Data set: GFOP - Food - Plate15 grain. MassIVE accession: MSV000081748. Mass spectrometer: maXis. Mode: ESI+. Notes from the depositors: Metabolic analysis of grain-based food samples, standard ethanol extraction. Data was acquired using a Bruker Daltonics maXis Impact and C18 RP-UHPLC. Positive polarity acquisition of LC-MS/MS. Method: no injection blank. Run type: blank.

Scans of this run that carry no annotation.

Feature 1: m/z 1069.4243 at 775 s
strong (>30%): 1069.4247 307.2635
medium (5-30%): 1067.7448 909.6556 866.6419 865.6577 822.6204 821.6035 585.3990 309.2773 308.2652 264.2429 263.2422 245.2268 239.1463 163.1473 133.0852
weak (<5%): 181.1590

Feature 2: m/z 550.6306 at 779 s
strong (>30%): 550.6303

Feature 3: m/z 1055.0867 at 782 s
strong (>30%): 1055.0802 307.2633
medium (5-30%): 1053.2744 1052.7870 1052.7135 1051.4172 865.6407 585.3983 309.2751 308.2667 283.1784 264.2379 263.2373 245.2267 221.1898 177.1138 133.0894 89.0606

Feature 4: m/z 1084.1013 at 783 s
strong (>30%): 1084.0984 307.2634 263.2355
medium (5-30%): 883.0413 821.6205 816.4944 541.3775 309.2731 308.2643 283.1757 264.2406 239.1489 207.1736 195.1211 177.1116 133.0849
weak (<5%): 281.2495 245.2272

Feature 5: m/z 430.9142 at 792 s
strong (>30%): 165.0913
medium (5-30%): 429.3716 233.1519 219.1400 205.1222 191.1071 177.0907 166.0954 164.0844 163.1116 149.0953 137.0954
weak (<5%): 275.1986 206.1250 201.1266 177.1273 135.1158 135.0791
